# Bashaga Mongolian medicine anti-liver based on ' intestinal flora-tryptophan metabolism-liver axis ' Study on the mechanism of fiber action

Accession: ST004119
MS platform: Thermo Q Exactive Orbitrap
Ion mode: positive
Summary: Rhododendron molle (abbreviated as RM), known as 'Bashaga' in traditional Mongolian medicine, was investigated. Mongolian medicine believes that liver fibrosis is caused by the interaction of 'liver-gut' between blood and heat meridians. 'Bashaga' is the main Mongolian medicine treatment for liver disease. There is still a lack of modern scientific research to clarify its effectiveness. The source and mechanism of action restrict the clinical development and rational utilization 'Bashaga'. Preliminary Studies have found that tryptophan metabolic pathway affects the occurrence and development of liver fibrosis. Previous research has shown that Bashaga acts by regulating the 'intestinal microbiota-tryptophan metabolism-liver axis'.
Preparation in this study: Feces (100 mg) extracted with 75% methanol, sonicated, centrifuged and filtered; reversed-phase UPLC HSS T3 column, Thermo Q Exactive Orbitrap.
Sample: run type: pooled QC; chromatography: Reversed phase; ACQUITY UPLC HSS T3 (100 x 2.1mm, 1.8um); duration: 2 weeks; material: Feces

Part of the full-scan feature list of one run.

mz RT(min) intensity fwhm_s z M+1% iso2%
344.1455 1.28 4.5e5 8 - - -
240.0981 1.28 4.4e5 10 - - -
218.1503 1.28 4.4e5 15 - - -
269.1248 1.28 4.0e5 8 - - -
288.1193 1.28 4.0e5 12 - - -
263.1602 1.28 3.5e5 10 - - -
336.1402 1.28 3.3e5 8 - - -
359.1562 1.28 3.0e5 10 - - -
263.0876 1.28 3.0e5 8 - - -
131.0818 1.28 2.8e5 8 - - -
249.1446 1.28 2.6e5 8 - - -
284.9924 1.28 2.2e5 12 - - -
288.2284 1.31 2.1e6 10 - - -
180.0869 1.31 2.1e6 14 - - -
113.0714 1.31 2.0e6 8 - - -
134.0814 1.31 1.8e6 12 - - -
199.0253 1.31 1.6e6 10 - - -
200.1760 1.31 1.5e6 8 - - -
415.0537 1.31 1.4e6 8 - - -
233.9823 1.31 1.1e6 10 - - -
233.0633 1.31 1.1e6 8 - - -
204.0977 1.31 9.4e5 12 - - -
236.1131 1.31 9.1e5 18 - - -
275.1603 1.31 8.7e5 12 - - -
316.1030 1.31 7.4e5 8 - - -
363.1765 1.31 7.2e5 8 - - -
245.0770 1.31 6.2e5 8 - - -
298.0968 1.31 5.8e5 8 - - -
229.1186 1.31 5.5e5 27 - - -
279.0004 1.31 5.4e5 10 - - -
167.0817 1.31 5.2e5 16 - - -
207.0979 1.31 4.8e5 8 - - -
233.1497 1.31 4.4e5 8 - - -
259.1290 1.31 4.3e5 18 - - -
262.9852 1.31 4.2e5 18 - - -
314.1349 1.31 4.1e5 14 - - -
226.1187 1.31 4.1e5 8 - - -
130.0978 1.31 4.1e5 15 - - -
275.1240 1.31 3.6e5 18 - - -
229.9880 1.31 3.3e5 8 - - -
290.0090 1.31 3.1e5 10 - - -
257.1247 1.31 3.1e5 12 - - -
333.1768 1.31 3.0e5 8 - - -
145.0974 1.31 2.6e5 12 - - -
293.1344 1.31 2.4e5 10 - - -
208.1182 1.35 2.1e6 10 - - -
185.0391 1.35 2.0e6 8 - - -
215.1029 1.35 2.0e6 8 - - -
166.0535 1.35 1.9e6 8 - - -
355.0324 1.35 1.8e6 12 - - -
325.0219 1.35 1.8e6 10 - - -
206.1389 1.35 1.8e6 8 - - -
218.1026 1.35 1.8e6 12 - - -
104.0712 1.35 1.5e6 14 - - -
132.9585 1.35 1.5e6 16 - - -
283.0570 1.35 1.4e6 6 - - -
335.0949 1.35 1.4e6 6 - - -
330.1185 1.35 1.4e6 8 - - -
240.9563 1.35 1.4e6 8 - - -
385.0430 1.35 1.3e6 6 - - -
177.0504 1.35 1.2e6 8 - - -
219.0352 1.35 1.2e6 10 - - -
173.0924 1.35 1.2e6 16 - - -
177.0872 1.35 1.1e6 10 - - -
358.1610 1.35 1.1e6 6 - - -
236.1495 1.35 1.0e6 6 - - -
213.1235 1.35 9.8e5 14 - - -
144.9585 1.35 9.4e5 12 - - -
114.0554 1.35 8.7e5 12 - - -
220.1182 1.35 8.5e5 18 - - -
198.9691 1.35 8.4e5 16 - - -
158.0814 1.35 8.4e5 21 - - -
307.1502 1.35 8.3e5 14 - - -
253.0007 1.35 7.8e5 12 - - -
328.1868 1.35 7.8e5 8 - - -
252.1081 1.35 7.4e5 18 - - -
275.1351 1.35 7.4e5 8 - - -
229.1549 1.35 7.0e5 12 - - -
238.1288 1.35 6.9e5 10 - - -
153.1025 1.35 6.9e5 6 - - -
234.0974 1.35 6.9e5 16 - - -
243.1453 1.35 6.5e5 10 - - -
216.9798 1.35 6.1e5 14 - - -
402.1621 1.35 6.1e5 18 - - -
130.0614 1.35 5.7e5 8 - - -
230.1025 1.35 5.4e5 16 - - -
276.1920 1.35 5.4e5 8 - - -
282.1186 1.35 5.0e5 12 - - -
543.1332 1.35 4.9e5 12 - - -
312.1290 1.35 4.9e5 14 - - -
171.1130 1.35 4.8e5 18 - - -
167.9745 1.35 4.5e5 16 - - -
185.9612 1.35 4.1e5 12 - - -
247.1291 1.35 4.0e5 17 - - -
120.1023 1.35 4.0e5 10 - - -
258.1451 1.35 4.0e5 23 - - -
199.1080 1.35 3.9e5 12 - - -
241.0707 1.35 3.6e5 14 - - -
172.9738 1.35 3.3e5 8 - - -
173.0423 1.38 2.3e6 10 - - -
146.0814 1.38 2.1e6 19 - - -
174.0764 1.38 2.0e6 12 - - -
162.0763 1.38 1.8e6 12 - - -
178.0200 1.38 1.7e6 8 - - -
115.0394 1.38 1.4e6 12 - - -
133.0598 1.38 1.2e6 12 - - -
222.9900 1.38 1.2e6 14 - - -
204.9796 1.38 1.2e6 12 - - -
216.1233 1.38 1.2e6 12 - - -
250.1288 1.38 1.2e6 16 - - -
220.0818 1.38 1.2e6 10 - - -
184.0201 1.38 1.1e6 8 - - -
203.1028 1.38 1.1e6 17 - - -
133.0498 1.38 1.0e6 10 - - -
490.1772 1.38 8.7e5 10 - - -
432.1717 1.38 8.6e5 16 - - -
234.1338 1.38 8.5e5 14 - - -
162.0450 1.38 8.3e5 8 - - -
307.0113 1.38 7.9e5 16 - - -
273.0819 1.38 7.4e5 10 - - -
168.0869 1.38 7.1e5 8 - - -
150.0764 1.38 5.8e5 12 - - -
462.1819 1.38 5.1e5 16 - - -
154.9668 1.38 5.1e5 16 - - -
161.0297 1.38 4.8e5 12 - - -
189.0872 1.38 4.6e5 12 - - -
201.1600 1.38 4.6e5 14 - - -
203.9718 1.38 4.4e5 8 - - -
307.1140 1.38 4.0e5 14 - - -
173.9613 1.38 3.0e5 12 - - -
292.1028 1.42 2.4e6 8 - - -
277.0008 1.42 2.1e6 14 - - -
266.0654 1.42 1.9e6 8 - - -
266.1236 1.42 1.8e6 12 - - -
433.0197 1.42 1.7e6 10 - - -
342.1397 1.42 1.7e6 10 - - -
280.0516 1.42 1.3e6 14 - - -
221.1134 1.42 1.3e6 14 - - -
265.0463 1.42 1.2e6 12 - - -
281.0708 1.42 1.2e6 8 - - -
164.9847 1.42 9.3e5 8 - - -
258.0767 1.42 8.0e5 8 - - -
338.1824 1.42 7.6e5 8 - - -
248.1241 1.42 7.5e5 10 - - -
248.1131 1.42 7.1e5 19 - - -
367.0324 1.42 7.0e5 8 - - -
235.0926 1.42 6.2e5 8 - - -
300.1291 1.42 5.7e5 25 - - -
192.0869 1.42 5.1e5 18 - - -
264.1081 1.42 4.4e5 16 - - -
258.0061 1.42 4.3e5 14 - - -
411.0985 1.42 4.3e5 10 - - -
248.9897 1.42 4.0e5 10 - - -
324.1293 1.42 3.9e5 16 - - -
127.0505 1.42 3.1e5 12 - - -
323.1450 1.42 2.9e5 21 - - -
139.0392 1.42 2.8e5 21 - - -
397.0432 1.45 1.9e6 12 - - -
396.0352 1.45 1.8e6 10 - - -
161.0923 1.45 1.8e6 12 - - -
337.0219 1.45 1.4e6 15 - - -
362.0969 1.45 1.4e6 8 - - -
355.0779 1.45 1.4e6 8 - - -
456.0564 1.45 1.1e6 10 - - -
215.9956 1.45 9.0e5 12 - - -
547.0956 1.45 9.0e5 8 - - -
276.0167 1.45 8.9e5 18 - - -
275.9932 1.45 8.6e5 18 - - -
205.0821 1.45 8.2e5 12 - - -
337.1603 1.45 7.9e5 6 - - -
172.0719 1.45 7.6e5 8 - - -
262.1035 1.45 7.6e5 10 - - -
303.1664 1.45 7.5e5 10 - - -
232.9745 1.45 7.4e5 10 - - -
526.1359 1.45 7.4e5 6 - - -
487.1660 1.45 7.1e5 10 - - -
413.0378 1.45 6.8e5 21 - - -
109.0289 1.45 6.8e5 19 - - -
289.0919 1.45 6.7e5 10 - - -
277.1396 1.45 6.2e5 21 - - -
499.0752 1.45 5.1e5 15 - - -
271.0463 1.45 4.6e5 15 - - -
438.0465 1.45 4.4e5 13 - - -
406.1323 1.45 4.3e5 17 - - -
441.0533 1.45 3.7e5 10 - - -
317.1456 1.45 3.6e5 10 - - -
220.5577 1.45 3.4e5 12 - - -
332.1453 1.45 3.4e5 16 - - -
391.1829 1.45 3.3e5 10 - - -
129.0550 1.45 3.3e5 34 - - -
259.0814 1.45 3.0e5 10 - - -
232.0928 1.45 2.9e5 8 - - -
299.1352 1.45 2.8e5 12 - - -
188.0920 1.49 1.5e6 18 - - -
255.1341 1.49 1.5e6 12 - - -
295.1026 1.49 1.3e6 19 - - -
208.1545 1.49 1.2e6 13 - - -
330.1395 1.49 1.1e6 19 - - -
229.1298 1.49 1.1e6 10 - - -
239.0811 1.49 1.1e6 8 - - -
